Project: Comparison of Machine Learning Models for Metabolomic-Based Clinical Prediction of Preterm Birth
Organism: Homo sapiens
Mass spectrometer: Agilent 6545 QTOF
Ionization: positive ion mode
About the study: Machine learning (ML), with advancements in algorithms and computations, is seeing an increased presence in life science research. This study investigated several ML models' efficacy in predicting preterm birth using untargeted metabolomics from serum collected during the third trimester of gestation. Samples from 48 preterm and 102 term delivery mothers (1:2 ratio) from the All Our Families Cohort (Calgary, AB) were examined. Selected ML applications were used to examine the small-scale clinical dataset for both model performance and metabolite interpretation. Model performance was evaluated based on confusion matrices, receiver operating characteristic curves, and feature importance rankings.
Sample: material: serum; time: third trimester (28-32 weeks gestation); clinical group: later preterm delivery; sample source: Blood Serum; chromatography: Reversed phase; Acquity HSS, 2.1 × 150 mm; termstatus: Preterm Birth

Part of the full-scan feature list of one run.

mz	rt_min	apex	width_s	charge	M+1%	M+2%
192.979	1.23	4.3e3	5	-	-	-
72.937	1.23	2.2e3	7	-	-	-
286.044	1.23	1.4e3	6	-	-	-
191.971	1.23	8.2e2	4	-	-	-
132.987	1.23	8.0e2	2	-	-	-
66.004	1.23	2.5e3	6	-	-	-
136.048	1.23	1.9e3	3	-	-	-
137.019	1.23	1.0e3	5	-	-	-
132.004	1.23	8.3e2	4	-	-	-
89.507	1.24	1.5e3	5	-	-	-
193.997	1.24	1.4e3	6	-	-	-
313.079	1.25	1.9e3	2	-	-	-
270.107	1.25	1.8e3	5	-	-	-
324.127	1.25	1.7e3	3	-	-	-
196.042	1.25	1.4e3	6	-	-	-
149.046	1.25	8.1e2	3	-	-	-
117.021	1.25	7.1e2	7	-	-	-
214.068	1.25	5.9e3	8	-	-	-
205.067	1.25	5.3e3	5	-	-	-
219.083	1.25	3.2e3	7	-	-	-
156.063	1.25	1.7e3	7	-	-	-
208.068	1.25	1.4e3	4	-	-	-
140.032	1.25	1.1e3	5	-	-	-
391.075	1.25	9.4e2	5	-	-	-
108.044	1.25	8.2e2	3	-	-	-
172.059	1.25	7.9e2	3	-	-	-
303.030	1.25	7.2e2	3	-	-	-
221.032	1.26	3.6e3	7	-	-	-
240.083	1.26	2.7e3	3	-	-	-
284.169	1.26	1.9e3	2	-	-	-
299.028	1.26	1.9e3	6	-	-	-
172.040	1.26	1.5e3	6	-	-	-
160.097	1.26	1.3e3	3	-	-	-
224.089	1.26	1.2e3	4	-	-	-
251.042	1.26	1.0e3	5	-	-	-
263.109	1.26	9.3e2	6	-	-	-
167.089	1.26	8.5e2	5	-	-	-
315.001	1.26	8.1e2	5	-	-	-
277.089	1.26	7.6e2	5	-	-	-
186.112	1.26	5.0e3	3	-	-	-
148.096	1.26	4.3e3	3	-	-	-
104.052	1.26	3.6e3	4	-	-	-
146.090	1.26	3.5e3	3	-	-	-
128.070	1.26	3.3e3	3	-	-	-
158.117	1.26	3.2e3	3	-	-	-
302.120	1.26	2.8e3	3	1	16	-
242.101	1.26	2.7e3	4	-	-	-
152.069	1.26	2.4e3	5	-	-	-
102.127	1.26	2.3e3	3	-	-	-
299.195	1.26	2.3e3	3	1	17	-
152.031	1.26	2.3e3	4	-	-	-
203.138	1.26	2.3e3	4	-	-	-
147.075	1.26	2.1e3	4	-	-	-
236.998	1.26	2.1e3	5	-	-	-
216.122	1.26	2.1e3	3	-	-	-
219.100	1.26	2.0e3	3	-	-	-
187.108	1.26	1.9e3	3	-	-	-
230.063	1.26	1.8e3	4	-	-	-
191.020	1.26	1.6e3	4	-	-	-
308.132	1.26	1.6e3	4	-	-	-
287.649	1.26	1.5e3	4	-	-	-
231.046	1.26	1.5e3	3	-	-	-
337.145	1.26	1.5e3	5	-	-	-
206.102	1.26	1.5e3	3	-	-	-
84.044	1.26	1.3e3	4	-	-	-
275.122	1.26	1.3e3	2	-	-	-
246.133	1.26	1.3e3	4	-	-	-
315.190	1.26	1.2e3	3	-	-	-
323.027	1.26	1.0e3	6	-	-	-
139.050	1.26	1.0e3	4	-	-	-
217.123	1.26	9.6e2	3	-	-	-
132.065	1.26	8.7e2	3	-	-	-
386.199	1.26	7.9e2	2	-	-	-
388.227	1.26	7.9e2	2	-	-	-
194.618	1.26	7.7e2	3	-	-	-
323.194	1.26	7.6e2	3	-	-	-
337.061	1.26	7.2e2	2	-	-	-
95.049	1.27	5.5e3	3	-	-	-
216.097	1.27	5.4e3	3	-	-	-
172.096	1.27	4.6e3	3	-	-	-
176.091	1.27	3.6e3	3	-	-	-
344.132	1.27	3.5e3	3	1	17	-
208.153	1.27	3.4e3	3	-	-	-
234.096	1.27	3.2e3	3	1	14	-
166.084	1.27	2.7e3	8	-	-	-
204.063	1.27	2.7e3	3	-	-	-
259.128	1.27	2.3e3	3	-	-	-
154.084	1.27	2.2e3	12	-	-	-
293.169	1.27	2.1e3	2	-	-	-
200.102	1.27	2.1e3	2	-	-	-
246.097	1.27	2.1e3	3	-	-	-
318.118	1.27	2.1e3	2	-	-	-
110.070	1.27	2.1e3	5	-	-	-
217.097	1.27	1.9e3	3	-	-	-
172.132	1.27	1.7e3	3	-	-	-
312.111	1.27	1.7e3	3	-	-	-
98.096	1.27	1.7e3	4	-	-	-
114.054	1.27	1.6e3	4	-	-	-
248.112	1.27	1.6e3	3	-	-	-
126.065	1.27	1.6e3	4	-	-	-
